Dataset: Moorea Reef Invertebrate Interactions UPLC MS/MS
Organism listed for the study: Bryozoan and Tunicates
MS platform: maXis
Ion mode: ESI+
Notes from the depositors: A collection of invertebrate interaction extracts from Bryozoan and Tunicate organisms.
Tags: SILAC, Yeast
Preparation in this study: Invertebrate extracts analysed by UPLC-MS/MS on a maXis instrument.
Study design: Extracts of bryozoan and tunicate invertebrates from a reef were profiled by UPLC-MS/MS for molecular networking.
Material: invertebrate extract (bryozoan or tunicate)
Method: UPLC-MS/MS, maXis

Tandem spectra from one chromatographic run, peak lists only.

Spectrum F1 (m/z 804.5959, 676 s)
very strong (> 60 %): 804.5846 / 802.5957 / 802.5756 / 746.5148 / 743.4946 / 498.8908 / 430.9160 / 226.9497 / 184.0752
strong (25–60 %): 745.5093 / 648.5771 / 567.0528 / 566.8676 / 413.2964 / 263.1241 / 158.9708 / 147.0868 / 133.0684

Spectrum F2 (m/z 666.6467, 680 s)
very strong (> 60 %): 666.6398 / 158.9633
strong (25–60 %): 663.6066 / 583.4817 / 552.3267 / 551.3221 / 534.2407 / 502.4021 / 430.9096 / 362.9283 / 318.3052 / 312.2943 / 311.2848 / 283.2631 / 271.2453 / 237.2998 / 226.9480 / 162.9452

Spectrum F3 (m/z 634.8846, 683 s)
very strong (> 60 %): 226.9508
strong (25–60 %): 158.9637
medium (5–25 %): 632.4976 / 631.8559 / 362.9261 / 323.1788 / 294.9362 / 277.1377 / 227.9498 / 226.8146 / 118.1145
weak (≤ 5 %): 484.4442 / 311.2903 / 296.9867 / 281.1453 / 276.2643 / 239.0899 / 223.8736

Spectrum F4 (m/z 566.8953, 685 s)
very strong (> 60 %): 226.9509
strong (25–60 %): 158.9648
medium (5–25 %): 534.5543 / 385.1378 / 312.3024 / 311.2943 / 290.2082 / 285.1816 / 284.2939 / 251.1809 / 227.9520 / 214.0588 / 159.9658 / 95.8761
weak (≤ 5 %): 564.4186 / 283.2571 / 158.8058 / 139.9490

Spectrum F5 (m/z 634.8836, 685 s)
very strong (> 60 %): 226.9513
medium (5–25 %): 631.4709 / 608.1493 / 517.3854 / 430.9210 / 367.1326 / 366.1538 / 362.9283 / 294.9391 / 253.0979 / 228.9463 / 227.9495 / 210.1454 / 192.8979 / 158.9631 / 128.1072 / 124.1160
weak (≤ 5 %): 589.4120

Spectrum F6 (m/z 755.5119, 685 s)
very strong (> 60 %): 620.5271 / 619.5275
strong (25–60 %): 755.5062 / 753.6454 / 699.6580 / 691.5428 / 656.5964 / 430.9045 / 416.9730 / 184.0765 / 158.9645
medium (5–25 %): 753.6083 / 753.5340 / 647.5888 / 536.5013 / 379.0727 / 146.9834 / 115.0863

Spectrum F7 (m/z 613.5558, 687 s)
very strong (> 60 %): 611.5179 / 283.2523 / 255.9980
strong (25–60 %): 611.3999 / 584.4144 / 582.3823 / 553.4523 / 474.1932 / 425.2415 / 357.1212 / 340.3671 / 339.3362 / 336.3172 / 292.2954 / 252.1239 / 158.9661 / 140.9624 / 133.0203

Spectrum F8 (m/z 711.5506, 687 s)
very strong (> 60 %): 669.4708 / 667.4568 / 655.4677 / 648.5571 / 647.5581 / 556.5108 / 339.3004 / 164.0084 / 120.9674
strong (25–60 %): 645.5472 / 607.3934 / 509.5697 / 433.3143 / 417.2609 / 386.2818 / 337.2808 / 227.9449 / 145.9938

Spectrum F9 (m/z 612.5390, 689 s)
very strong (> 60 %): 610.8868 / 610.3806 / 593.6035 / 584.7349 / 561.3632 / 547.3334 / 297.2906 / 287.0813 / 257.2607 / 226.9571 / 212.1445 / 196.0674 / 195.1300 / 136.0141
strong (25–60 %): 594.9611 / 555.3755 / 361.4066 / 327.2376

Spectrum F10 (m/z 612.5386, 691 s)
very strong (> 60 %): 612.5295
strong (25–60 %): 609.6155 / 566.3185 / 542.4086 / 522.4092 / 473.2880 / 428.3558 / 419.2130 / 417.3052 / 353.2974 / 327.2347 / 316.3176 / 311.2968 / 256.2588 / 226.9501 / 137.0556 / 135.9866 / 107.0838

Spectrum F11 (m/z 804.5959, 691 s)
very strong (> 60 %): 804.5950 / 226.9481 / 184.0756
strong (25–60 %): 802.5745 / 798.6403 / 746.5150 / 745.5060 / 743.5057 / 742.5447 / 465.2225 / 437.1938 / 430.9157 / 294.9380 / 249.2141 / 148.9598 / 135.0142
medium (5–25 %): 540.2614 / 399.8101

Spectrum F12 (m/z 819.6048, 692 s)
very strong (> 60 %): 819.5967 / 817.5856 / 757.4945 / 500.3802 / 289.1817 / 226.9513 / 185.1346 / 184.0679 / 164.0106
strong (25–60 %): 816.6513 / 816.5804 / 758.5106 / 513.4015 / 501.3596 / 445.3491 / 264.1801 / 176.1533 / 135.1181

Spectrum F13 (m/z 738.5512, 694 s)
very strong (> 60 %): 226.9511 / 184.0726 / 164.0065
strong (25–60 %): 600.5637 / 600.5274 / 599.4819 / 575.8621 / 566.8843 / 557.3512 / 433.2390 / 430.9253 / 396.8761 / 376.9601 / 294.1783 / 260.1576 / 227.9535 / 181.9978 / 173.0154

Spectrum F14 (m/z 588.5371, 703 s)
very strong (> 60 %): 588.5416
strong (25–60 %): 585.4990 / 487.3652 / 315.1421 / 158.9612
medium (5–25 %): 585.5667 / 585.3449 / 547.4905 / 543.4723 / 504.0193 / 455.2825 / 431.9218 / 419.1863 / 389.3383 / 386.1816 / 385.1738 / 298.9168 / 184.8947

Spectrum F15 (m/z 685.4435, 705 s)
very strong (> 60 %): 685.4357
strong (25–60 %): 311.2599 / 226.9614
medium (5–25 %): 586.5281 / 515.5052 / 482.3759 / 434.2802 / 430.0955 / 429.0887 / 398.3211 / 359.0333 / 356.0673 / 355.1137 / 342.0209 / 325.2754 / 219.2081 / 164.0110 / 143.9752

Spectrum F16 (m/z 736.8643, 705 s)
very strong (> 60 %): 634.8669 / 362.9306 / 226.9509
strong (25–60 %): 734.5225 / 733.5317 / 733.4935 / 695.5063 / 599.5378 / 598.5446 / 566.8858 / 565.8420 / 500.9197 / 498.8908 / 464.9019 / 462.0416 / 430.9212 / 158.9637 / 134.9983

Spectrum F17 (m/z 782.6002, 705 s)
very strong (> 60 %): 184.0737
strong (25–60 %): 226.9532
medium (5–25 %): 779.6566 / 723.5155 / 723.4758 / 645.5533 / 623.5541 / 601.5015 / 392.2984 / 378.9024 / 311.2765 / 294.9371 / 287.0994 / 242.9218 / 187.0480 / 185.0747 / 158.9662 / 85.0216

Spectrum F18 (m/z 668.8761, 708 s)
very strong (> 60 %): 666.6254 / 226.9518 / 158.9621
strong (25–60 %): 641.6401 / 633.3241 / 603.4816 / 541.0096 / 498.9139 / 430.9149 / 378.2855 / 368.8328 / 362.9264 / 338.3328 / 306.9461 / 242.9300 / 228.9544 / 158.9806 / 90.9740

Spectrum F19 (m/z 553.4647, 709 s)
very strong (> 60 %): 550.6266
strong (25–60 %): 551.6346 / 551.3666 / 550.3397 / 439.9510 / 433.2475 / 368.8257 / 321.2321 / 303.2258 / 287.1593 / 277.2065 / 270.2861 / 240.2316 / 226.9447 / 223.0613 / 181.0796 / 158.9655 / 135.0927

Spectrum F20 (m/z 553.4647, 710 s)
very strong (> 60 %): 553.4581
strong (25–60 %): 226.9459
medium (5–25 %): 550.6144 / 550.2518 / 370.1911 / 351.0507 / 311.2959 / 301.1724 / 283.2632 / 278.9515 / 267.1565 / 266.2697 / 263.1728 / 216.9240 / 211.9887 / 158.9653 / 140.9529 / 74.9995

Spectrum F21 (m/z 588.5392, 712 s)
very strong (> 60 %): 588.5324
medium (5–25 %): 586.5629 / 547.2372 / 544.2867 / 543.0902 / 527.4633 / 441.2876 / 431.2549 / 390.2244 / 362.9217 / 315.1798 / 279.2804 / 264.9277 / 231.1361 / 230.9366 / 226.9617 / 178.0168 / 158.9715

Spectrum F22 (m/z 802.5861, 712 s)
very strong (> 60 %): 744.4908 / 743.4946 / 430.9164 / 226.9502
strong (25–60 %): 800.6786 / 800.6136 / 733.4915 / 465.2135 / 457.3458 / 442.3536 / 431.9367 / 362.9266 / 352.9053 / 327.9117 / 321.2325 / 190.9303 / 154.8066 / 133.9947

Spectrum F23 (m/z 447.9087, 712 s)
very strong (> 60 %): 445.3560 / 335.2566 / 259.0253 / 178.9882 / 137.0930
strong (25–60 %): 446.3633 / 446.3114 / 445.3184 / 399.2394 / 319.1790 / 281.3017 / 263.1921 / 249.1609 / 226.9491 / 199.9358 / 188.9758 / 120.0068 / 109.0231

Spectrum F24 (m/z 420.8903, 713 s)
very strong (> 60 %): 419.2746
strong (25–60 %): 419.3167 / 418.2609 / 378.2787 / 363.2122 / 242.9245 / 226.9519 / 216.9225 / 203.0385 / 158.9610 / 150.9302
medium (5–25 %): 419.2002 / 419.1522 / 418.3789 / 361.2413 / 345.9453 / 218.9193 / 172.8012

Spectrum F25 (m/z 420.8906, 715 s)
very strong (> 60 %): 419.2804
strong (25–60 %): 419.3445 / 418.1845 / 405.2503 / 379.2938 / 362.1953 / 357.3476 / 353.2573 / 305.1139 / 293.1399 / 282.2872 / 263.1185 / 226.9454 / 218.9139 / 210.0822 / 183.9761 / 151.1456 / 132.9839

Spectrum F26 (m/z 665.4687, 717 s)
very strong (> 60 %): 226.9506
strong (25–60 %): 662.6109 / 430.9092 / 362.9253 / 245.0752 / 159.1195 / 153.0542
medium (5–25 %): 663.4607 / 551.3411 / 418.9500 / 307.2084 / 296.9838 / 295.0059 / 294.9376 / 216.9088 / 190.0881 / 140.9534 / 111.1164

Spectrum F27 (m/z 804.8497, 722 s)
very strong (> 60 %): 802.5740
strong (25–60 %): 802.6954 / 790.5778 / 762.7690 / 739.5421 / 706.8366 / 566.8799 / 556.8460 / 550.4146 / 456.3431 / 430.9182 / 362.9260 / 323.7976 / 223.1511 / 191.1862 / 184.0677 / 183.1244
medium (5–25 %): 551.4055

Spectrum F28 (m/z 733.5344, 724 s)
very strong (> 60 %): 498.9077 / 226.9497
strong (25–60 %): 712.4750 / 677.4523 / 676.6087 / 657.4333 / 592.5895 / 579.4838 / 550.5658 / 430.9163 / 416.9045 / 362.9312 / 325.0447 / 323.9591 / 227.8524 / 198.0536 / 190.0907 / 184.0699

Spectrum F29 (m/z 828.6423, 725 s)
very strong (> 60 %): 825.6981 / 430.9238 / 226.9514 / 184.0730
strong (25–60 %): 828.6400 / 824.7814 / 760.5310 / 600.4094 / 434.8895 / 423.9959 / 420.8826 / 391.2759 / 379.2817 / 307.1458 / 301.2106 / 270.9640 / 185.0728 / 84.0906

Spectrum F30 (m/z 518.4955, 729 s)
very strong (> 60 %): 518.4905
medium (5–25 %): 516.4346 / 515.4597 / 514.4222 / 485.7806 / 485.3116 / 476.4620 / 443.3255 / 437.1908 / 429.1807 / 385.1654 / 324.2955 / 303.2406 / 295.1525 / 285.8674 / 280.2648 / 200.9555 / 158.9749
